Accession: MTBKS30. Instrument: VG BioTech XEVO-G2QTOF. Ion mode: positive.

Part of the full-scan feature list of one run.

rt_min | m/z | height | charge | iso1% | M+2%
9.00 | 163.038 | 4.2e2 | - | - | -
9.01 | 186.980 | 3.6e2 | - | - | -
9.02 | 113.017 | 4.3e2 | - | - | -
9.02 | 90.509 | 4.2e2 | - | - | -
9.03 | 184.985 | 7.7e2 | - | - | -
9.03 | 186.982 | 3.8e2 | - | - | -
9.09 | 284.331 | 6.9e2 | - | - | -
9.09 | 141.983 | 4.3e2 | - | - | -
9.09 | 186.982 | 4.1e2 | - | - | -
9.10 | 163.039 | 3.7e2 | - | - | -
9.10 | 284.329 | 6.6e2 | - | - | -
9.10 | 91.504 | 4.0e2 | - | - | -
9.11 | 113.015 | 3.6e2 | - | - | -
9.11 | 284.334 | 5.7e2 | - | - | -
9.12 | 184.986 | 9.1e2 | - | - | -
9.13 | 163.038 | 4.0e2 | - | - | -
9.13 | 112.519 | 3.9e2 | - | - | -
9.16 | 90.510 | 3.9e2 | - | - | -
9.17 | 200.201 | 4.9e2 | - | - | -
9.17 | 186.981 | 3.9e2 | - | - | -
9.17 | 131.533 | 3.7e2 | - | - | -
9.18 | 90.506 | 6.9e2 | - | - | -
9.18 | 141.983 | 3.9e2 | - | - | -
9.19 | 90.508 | 6.1e2 | - | - | -
9.22 | 153.127 | 3.6e2 | - | - | -
9.25 | 186.982 | 4.1e2 | - | - | -
9.26 | 90.508 | 4.2e2 | - | - | -
9.28 | 163.040 | 4.1e2 | - | - | -
9.29 | 163.038 | 3.9e2 | - | - | -
9.30 | 91.505 | 3.6e2 | - | - | -
9.30 | 158.961 | 5.0e2 | - | - | -
9.30 | 186.984 | 3.8e2 | - | - | -
9.30 | 186.980 | 4.0e2 | - | - | -
9.33 | 186.983 | 4.1e2 | - | - | -
9.39 | 91.503 | 3.6e2 | - | - | -
9.40 | 141.985 | 5.0e2 | - | - | -
9.42 | 113.017 | 5.2e2 | - | - | -
9.44 | 112.517 | 4.0e2 | - | - | -
9.44 | 113.016 | 5.0e2 | - | - | -
9.46 | 186.981 | 4.7e2 | - | - | -
9.48 | 113.017 | 4.9e2 | - | - | -
9.49 | 139.989 | 5.2e2 | - | - | -
9.50 | 279.231 | 4.2e2 | - | - | -
9.50 | 186.979 | 4.9e2 | - | - | -
9.52 | 163.039 | 4.8e2 | - | - | -
9.52 | 184.984 | 8.2e2 | 1 | 10 | -
9.52 | 112.520 | 4.4e2 | - | - | -
9.53 | 91.503 | 4.0e2 | - | - | -
9.54 | 112.519 | 3.9e2 | - | - | -
9.54 | 131.533 | 3.6e2 | - | - | -
9.55 | 186.982 | 4.5e2 | - | - | -
9.56 | 255.233 | 4.9e2 | - | - | -
9.60 | 163.037 | 4.6e2 | - | - | -
9.62 | 354.409 | 1.0e3 | - | - | -
9.63 | 112.519 | 4.0e2 | - | - | -
9.64 | 186.981 | 5.0e2 | 1 | 18 | -
9.64 | 354.417 | 3.6e2 | - | - | -
9.67 | 90.507 | 5.2e2 | - | - | -
9.67 | 255.232 | 3.8e2 | - | - | -
9.69 | 112.520 | 4.5e2 | - | - | -
9.69 | 255.233 | 3.7e2 | - | - | -
9.69 | 354.410 | 5.3e2 | - | - | -
9.71 | 255.229 | 4.3e2 | - | - | -
9.71 | 163.040 | 3.7e2 | - | - | -
9.76 | 113.016 | 3.8e2 | - | - | -
9.78 | 186.982 | 4.8e2 | - | - | -
9.79 | 255.232 | 4.2e2 | - | - | -
9.82 | 255.234 | 4.5e2 | 1 | 13 | -
9.82 | 113.016 | 5.0e2 | - | - | -
9.83 | 186.979 | 3.6e2 | - | - | -
9.83 | 91.504 | 4.4e2 | - | - | -
9.85 | 141.983 | 3.7e2 | - | - | -
9.86 | 131.533 | 3.6e2 | - | - | -
9.86 | 111.521 | 7.8e2 | - | - | -
9.90 | 186.981 | 4.8e2 | - | - | -
9.91 | 255.233 | 3.9e2 | - | - | -
9.94 | 112.519 | 5.4e2 | - | - | -
9.95 | 140.995 | 3.7e2 | 1 | 12 | -
9.95 | 113.016 | 4.2e2 | - | - | -
9.98 | 186.980 | 5.0e2 | - | - | -
9.99 | 223.989 | 3.7e2 | - | - | -
10.00 | 90.506 | 8.0e2 | - | - | -
10.01 | 186.983 | 5.6e2 | - | - | -
10.01 | 255.232 | 3.7e2 | - | - | -
10.02 | 90.503 | 5.9e2 | - | - | -
10.02 | 163.039 | 4.1e2 | - | - | -
10.02 | 94.046 | 3.8e2 | - | - | -
10.03 | 147.929 | 3.6e2 | - | - | -
10.03 | 223.988 | 5.8e2 | - | - | -
10.04 | 131.533 | 5.1e2 | - | - | -
10.04 | 283.267 | 3.6e2 | - | - | -
10.05 | 149.021 | 5.3e2 | - | - | -
10.07 | 163.039 | 3.8e2 | - | - | -
10.07 | 186.981 | 6.3e2 | - | - | -
10.08 | 90.506 | 1.0e3 | - | - | -
10.08 | 112.519 | 5.3e2 | - | - | -
10.09 | 140.992 | 3.8e2 | - | - | -
10.10 | 91.504 | 4.2e2 | - | - | -
10.11 | 141.983 | 6.0e2 | - | - | -
10.11 | 139.988 | 1.0e3 | - | - | -
10.12 | 279.159 | 4.1e2 | - | - | -
10.14 | 283.263 | 3.6e2 | - | - | -
10.15 | 255.231 | 4.3e2 | - | - | -
10.15 | 131.533 | 3.7e2 | - | - | -
10.16 | 140.995 | 4.0e2 | - | - | -
10.16 | 111.521 | 7.0e2 | - | - | -
10.16 | 186.978 | 4.8e2 | - | - | -
10.18 | 223.986 | 4.3e2 | - | - | -
10.19 | 113.017 | 6.4e2 | - | - | -
10.23 | 223.990 | 4.6e2 | - | - | -
10.23 | 283.262 | 6.0e2 | - | - | -
10.25 | 112.519 | 4.7e2 | - | - | -
10.26 | 223.991 | 5.4e2 | 1 | 14 | -
10.28 | 186.982 | 5.8e2 | - | - | -
10.29 | 131.533 | 3.6e2 | - | - | -
10.29 | 91.504 | 3.9e2 | - | - | -
10.29 | 182.961 | 4.1e2 | - | - | -
10.31 | 283.260 | 7.2e2 | - | - | -
10.33 | 186.981 | 4.0e2 | - | - | -
10.34 | 283.263 | 8.4e2 | 1 | 16 | -
10.34 | 223.990 | 5.3e2 | - | - | -
10.38 | 163.039 | 5.8e2 | - | - | -
10.41 | 141.983 | 4.6e2 | - | - | -
10.41 | 182.961 | 3.7e2 | - | - | -
10.42 | 223.987 | 5.5e2 | - | - | -
10.42 | 186.979 | 3.7e2 | - | - | -
10.46 | 301.217 | 5.5e2 | 1 | 30 | -
10.46 | 223.990 | 4.6e2 | - | - | -
10.46 | 284.911 | 3.6e2 | - | - | -
10.47 | 91.504 | 4.2e2 | - | - | -
10.47 | 131.533 | 3.7e2 | - | - | -
10.48 | 173.132 | 6.2e2 | - | - | -
10.48 | 139.987 | 1.1e3 | - | - | -
10.48 | 255.213 | 6.3e2 | - | - | -
10.49 | 186.980 | 4.3e2 | - | - | -
10.49 | 140.994 | 3.6e2 | - | - | -
10.49 | 112.518 | 5.2e2 | - | - | -
10.50 | 148.059 | 3.7e2 | - | - | -
10.53 | 140.992 | 3.6e2 | - | - | -
10.53 | 141.982 | 4.3e2 | - | - | -
10.54 | 90.509 | 6.4e2 | - | - | -
10.54 | 113.016 | 5.0e2 | - | - | -
10.55 | 186.978 | 4.3e2 | - | - | -
10.56 | 284.911 | 3.7e2 | - | - | -
10.57 | 283.262 | 7.1e2 | - | - | -
10.61 | 223.988 | 6.5e2 | - | - | -
10.61 | 141.983 | 3.7e2 | - | - | -
10.62 | 284.908 | 3.6e2 | - | - | -
10.62 | 131.533 | 4.8e2 | - | - | -
10.62 | 223.992 | 4.2e2 | - | - | -
10.63 | 284.910 | 4.1e2 | - | - | -
10.64 | 283.263 | 7.4e2 | - | - | -
10.65 | 186.980 | 4.8e2 | - | - | -
10.69 | 186.981 | 4.4e2 | - | - | -
10.69 | 267.267 | 4.4e2 | - | - | -
10.70 | 113.016 | 5.6e2 | - | - | -
10.72 | 111.521 | 9.4e2 | - | - | -
10.72 | 90.505 | 8.6e2 | - | - | -
10.73 | 91.503 | 5.1e2 | - | - | -
10.73 | 186.980 | 3.7e2 | - | - | -
10.74 | 283.257 | 4.6e2 | - | - | -
10.74 | 284.908 | 3.7e2 | - | - | -
10.75 | 223.988 | 3.6e2 | - | - | -
10.75 | 90.506 | 8.7e2 | - | - | -
10.75 | 141.982 | 4.2e2 | - | - | -
10.75 | 140.995 | 3.6e2 | - | - | -
10.76 | 131.533 | 4.1e2 | - | - | -
10.78 | 111.521 | 4.5e2 | - | - | -
10.82 | 255.233 | 5.4e2 | - | - | -
10.84 | 408.361 | 3.6e2 | 1 | 26 | -
10.85 | 297.238 | 4.1e2 | - | - | -
10.85 | 363.310 | 4.4e2 | - | - | -
10.85 | 263.235 | 4.1e2 | - | - | -
10.85 | 280.260 | 4.8e2 | - | - | -
10.85 | 658.517 | 4.4e2 | 1 | 39 | -
10.86 | 265.253 | 5.4e2 | - | - | -
10.87 | 182.959 | 3.7e2 | - | - | -
10.87 | 570.597 | 7.7e2 | 1 | 52 | -
10.87 | 280.261 | 5.3e2 | - | - | -
10.87 | 354.409 | 3.7e2 | - | - | -
10.87 | 171.145 | 4.1e2 | - | - | -
10.88 | 255.231 | 6.8e2 | - | - | -
10.88 | 297.242 | 5.2e2 | - | - | -
10.88 | 223.989 | 4.5e2 | - | - | -
10.88 | 445.116 | 3.9e2 | 1 | 41 | -
10.88 | 591.384 | 3.9e2 | - | - | -
10.89 | 767.487 | 4.3e2 | - | - | -
10.89 | 599.629 | 9.3e2 | 1 | 26 | -
10.89 | 702.534 | 4.9e2 | - | - | -
10.89 | 265.258 | 3.6e2 | - | - | -
10.90 | 249.259 | 7.2e2 | - | - | -
10.90 | 482.407 | 4.9e2 | - | - | -
10.90 | 547.360 | 4.5e2 | - | - | -
10.90 | 465.380 | 4.1e2 | - | - | -
10.90 | 526.427 | 6.8e2 | - | - | -
10.90 | 466.413 | 3.7e2 | - | - | -
10.90 | 723.477 | 4.5e2 | - | - | -
10.90 | 767.500 | 4.2e2 | - | - | -
10.90 | 459.300 | 4.3e2 | - | - | -
10.91 | 279.231 | 4.8e2 | - | - | -
10.91 | 614.475 | 3.8e2 | - | - | -
10.93 | 635.420 | 6.1e2 | - | - | -
10.93 | 421.354 | 6.0e2 | - | - | -
10.93 | 723.463 | 3.6e2 | - | - | -
10.93 | 466.409 | 4.9e2 | - | - | -
10.93 | 415.279 | 5.4e2 | - | - | -
10.93 | 482.397 | 4.3e2 | - | - | -
10.93 | 265.253 | 4.2e2 | - | - | -
10.93 | 352.321 | 9.4e2 | - | - | -
10.93 | 297.245 | 6.2e2 | - | - | -
10.93 | 679.442 | 6.0e2 | - | - | -
10.94 | 377.325 | 1.1e3 | - | - | -
10.94 | 422.382 | 5.6e2 | - | - | -
10.94 | 570.453 | 5.6e2 | - | - | -
10.94 | 635.409 | 5.3e2 | - | - | -
10.94 | 144.982 | 5.0e2 | - | - | -
10.94 | 102.125 | 4.5e2 | - | - | -
10.94 | 153.127 | 6.1e2 | - | - | -
10.94 | 438.378 | 5.1e2 | 1 | 38 | -
10.94 | 598.632 | 9.6e2 | - | - | -
10.94 | 333.300 | 4.5e2 | - | - | -
10.94 | 284.266 | 9.2e2 | - | - | -
10.94 | 297.239 | 5.1e2 | - | - | -
10.94 | 614.483 | 5.9e2 | - | - | -
10.94 | 503.335 | 4.5e2 | - | - | -
10.94 | 371.252 | 3.9e2 | 1 | 31 | -
10.95 | 153.133 | 6.1e2 | - | - | -
10.95 | 415.284 | 4.4e2 | - | - | -
10.95 | 415.276 | 3.9e2 | - | - | -
10.95 | 279.158 | 3.7e2 | - | - | -
10.95 | 570.458 | 5.6e2 | 1 | 29 | -
10.95 | 658.514 | 4.4e2 | - | - | -
10.95 | 255.228 | 4.9e2 | - | - | -
10.95 | 146.979 | 3.8e2 | - | - | -
10.95 | 591.393 | 5.9e2 | 1 | 31 | -
10.96 | 268.081 | 4.5e2 | - | - | -
10.96 | 547.367 | 5.0e2 | 1 | 44 | -
10.96 | 658.503 | 4.8e2 | - | - | -
10.96 | 333.296 | 4.1e2 | - | - | -
10.96 | 526.431 | 6.8e2 | - | - | -
10.96 | 102.129 | 5.5e2 | - | - | -
10.96 | 570.453 | 4.5e2 | - | - | -
10.96 | 297.243 | 3.9e2 | - | - | -
10.97 | 279.232 | 4.0e2 | - | - | -
10.97 | 391.284 | 4.0e2 | - | - | -
10.97 | 110.019 | 3.6e2 | - | - | -
10.97 | 149.023 | 9.6e2 | - | - | -
10.97 | 153.126 | 4.2e2 | - | - | -
10.97 | 503.345 | 4.3e2 | - | - | -
10.97 | 503.331 | 7.3e2 | - | - | -
10.97 | 591.386 | 6.5e2 | - | - | -
10.97 | 598.622 | 4.5e2 | - | - | -
10.98 | 482.403 | 6.2e2 | - | - | -
10.98 | 503.325 | 4.4e2 | - | - | -
10.98 | 338.334 | 3.6e2 | - | - | -
10.98 | 142.096 | 5.3e2 | - | - | -
10.98 | 459.302 | 5.2e2 | 1 | 30 | -
10.98 | 547.358 | 4.5e2 | - | - | -
10.98 | 284.265 | 8.6e2 | - | - | -
10.98 | 236.141 | 4.7e2 | - | - | -
10.98 | 614.484 | 4.8e2 | - | - | -
10.98 | 265.250 | 3.7e2 | - | - | -
10.98 | 549.171 | 3.6e2 | - | - | -
10.99 | 394.360 | 3.7e2 | - | - | -
10.99 | 354.410 | 4.5e2 | - | - | -
10.99 | 679.438 | 3.7e2 | - | - | -
10.99 | 207.158 | 4.7e2 | - | - | -
10.99 | 268.270 | 5.9e2 | - | - | -
10.99 | 626.670 | 5.5e2 | - | - | -
10.99 | 415.283 | 4.6e2 | - | - | -
11.00 | 482.410 | 5.0e2 | - | - | -
11.00 | 153.127 | 4.5e2 | - | - | -
11.00 | 179.068 | 7.0e2 | - | - | -
11.00 | 284.268 | 6.0e2 | - | - | -
11.00 | 459.308 | 5.9e2 | - | - | -
11.00 | 371.253 | 5.5e2 | 1 | 20 | -
11.01 | 187.126 | 4.2e2 | - | - | -
11.01 | 236.146 | 3.7e2 | 1 | 26 | -
11.01 | 153.134 | 5.3e2 | - | - | -
11.01 | 293.208 | 4.0e2 | - | - | -
11.01 | 339.342 | 9.6e2 | - | - | -
11.01 | 732.144 | 4.7e2 | - | - | -
11.01 | 354.415 | 3.9e2 | - | - | -
11.02 | 284.266 | 5.6e2 | - | - | -
11.02 | 391.285 | 4.5e2 | - | - | -
11.02 | 738.238 | 3.6e2 | 1 | 64 | -
11.02 | 626.670 | 4.5e2 | - | - | -
11.02 | 731.134 | 9.2e2 | - | - | -
11.02 | 763.231 | 7.0e2 | 1 | 52 | -
11.02 | 710.221 | 5.1e2 | - | - | -
11.02 | 626.660 | 7.0e2 | - | - | -
11.02 | 723.469 | 4.0e2 | - | - | -
11.03 | 778.245 | 5.8e2 | - | - | -
11.03 | 254.155 | 3.8e2 | - | - | -
11.03 | 710.199 | 8.7e2 | 1 | 44 | -
11.03 | 130.160 | 4.3e2 | - | - | -
11.03 | 658.516 | 4.2e2 | - | - | -
11.03 | 710.211 | 5.0e2 | - | - | -
11.04 | 235.179 | 3.7e2 | - | - | -
11.04 | 315.254 | 4.5e2 | - | - | -
11.04 | 626.668 | 3.9e2 | - | - | -
11.04 | 777.259 | 5.0e2 | - | - | -
11.04 | 295.223 | 4.2e2 | - | - | -
11.05 | 542.261 | 3.6e2 | - | - | -
11.05 | 293.212 | 3.7e2 | - | - | -
11.05 | 254.153 | 4.4e2 | - | - | -
11.05 | 268.083 | 3.6e2 | - | - | -
11.06 | 356.353 | 1.0e3 | - | - | -
11.06 | 207.160 | 5.7e2 | - | - | -
11.06 | 391.286 | 5.7e2 | - | - | -
11.06 | 279.233 | 4.2e2 | - | - | -
11.06 | 297.242 | 3.6e2 | - | - | -
11.06 | 794.243 | 7.3e2 | - | - | -
11.06 | 285.222 | 5.3e2 | - | - | -
11.06 | 236.141 | 4.8e2 | - | - | -
11.06 | 626.650 | 4.4e2 | - | - | -
11.06 | 282.250 | 4.1e2 | - | - | -
11.07 | 354.408 | 5.5e2 | - | - | -
11.07 | 235.182 | 4.4e2 | - | - | -
11.07 | 79.021 | 5.5e2 | - | - | -
11.07 | 257.267 | 9.1e2 | - | - | -
11.07 | 777.263 | 3.7e2 | - | - | -
11.08 | 611.326 | 5.1e2 | 1 | 35 | -
11.08 | 570.456 | 3.6e2 | - | - | -
11.08 | 171.148 | 9.3e2 | 1 | 14 | -
11.08 | 339.342 | 7.8e2 | - | - | -
11.08 | 626.657 | 3.6e2 | - | - | -
11.09 | 279.233 | 3.9e2 | - | - | -
11.09 | 793.225 | 3.7e2 | - | - | -
11.09 | 293.207 | 3.9e2 | - | - | -
11.10 | 136.021 | 3.6e2 | - | - | -
11.10 | 793.250 | 1.1e3 | - | - | -
11.10 | 79.022 | 5.0e2 | - | - | -
11.10 | 626.660 | 3.6e2 | - | - | -
11.11 | 245.116 | 4.5e2 | - | - | -
11.11 | 611.318 | 5.1e2 | - | - | -
11.11 | 187.129 | 4.2e2 | - | - | -
11.11 | 620.260 | 9.6e2 | - | - | -
11.11 | 207.160 | 6.8e2 | - | - | -
11.11 | 236.144 | 4.7e2 | - | - | -
11.12 | 235.178 | 5.6e2 | - | - | -
11.12 | 371.103 | 7.5e2 | 1 | 23 | 24
11.12 | 235.180 | 4.3e2 | - | - | -
11.12 | 187.125 | 3.8e2 | - | - | -
11.12 | 611.329 | 3.7e2 | - | - | -
11.12 | 339.347 | 3.6e2 | - | - | -
11.13 | 240.157 | 4.2e2 | - | - | -
11.13 | 245.112 | 4.1e2 | - | - | -
11.13 | 354.405 | 4.3e2 | 1 | 30 | -
11.13 | 575.113 | 4.3e2 | - | - | -
11.13 | 251.185 | 4.4e2 | - | - | -
11.14 | 284.293 | 5.7e2 | - | - | -
11.14 | 282.221 | 1.1e3 | - | - | -
11.14 | 279.236 | 3.6e2 | - | - | -
11.14 | 245.118 | 3.6e2 | - | - | -
11.14 | 391.284 | 5.9e2 | - | - | -
11.15 | 283.262 | 5.3e2 | - | - | -
11.15 | 142.096 | 4.5e2 | - | - | -
11.15 | 146.980 | 1.1e3 | - | - | -
11.16 | 254.153 | 4.8e2 | - | - | -
11.16 | 187.127 | 3.9e2 | - | - | -
11.16 | 235.181 | 5.2e2 | - | - | -
11.16 | 245.112 | 4.6e2 | - | - | -
11.17 | 187.124 | 4.0e2 | - | - | -
11.18 | 207.159 | 5.5e2 | - | - | -
11.18 | 592.269 | 3.8e2 | - | - | -
11.18 | 354.410 | 6.0e2 | - | - | -
11.18 | 102.074 | 3.7e2 | - | - | -
11.18 | 251.187 | 4.1e2 | - | - | -
11.19 | 594.286 | 5.1e2 | 1 | 32 | -
11.19 | 240.159 | 3.8e2 | - | - | -
11.19 | 130.159 | 6.8e2 | - | - | -
11.19 | 153.137 | 6.7e2 | - | - | -
11.20 | 235.182 | 5.4e2 | - | - | -
11.20 | 272.274 | 5.9e2 | - | - | -
11.20 | 224.165 | 3.7e2 | - | - | -
11.21 | 256.261 | 4.1e2 | - | - | -
11.21 | 79.022 | 4.3e2 | - | - | -
11.22 | 338.342 | 7.1e2 | - | - | -
11.22 | 354.406 | 4.7e2 | - | - | -
11.22 | 236.147 | 6.0e2 | - | - | -
11.22 | 207.159 | 5.7e2 | - | - | -
11.22 | 130.159 | 7.2e2 | - | - | -
11.23 | 240.265 | 3.8e2 | - | - | -
11.23 | 240.160 | 3.7e2 | - | - | -
11.23 | 142.095 | 3.9e2 | - | - | -
11.24 | 270.279 | 4.7e2 | - | - | -
11.24 | 236.963 | 3.8e2 | - | - | -
11.24 | 429.300 | 3.6e2 | - | - | -
11.24 | 235.179 | 4.7e2 | - | - | -
11.25 | 236.145 | 4.9e2 | - | - | -
11.25 | 517.341 | 3.7e2 | - | - | -
11.26 | 245.113 | 5.8e2 | - | - | -
11.26 | 79.022 | 3.8e2 | - | - | -
11.26 | 251.186 | 4.1e2 | - | - | -
11.27 | 130.156 | 6.4e2 | - | - | -
11.28 | 236.141 | 6.8e2 | - | - | -
11.28 | 289.139 | 4.4e2 | - | - | -
11.28 | 254.152 | 4.7e2 | - | - | -
11.28 | 339.346 | 1.1e3 | - | - | -
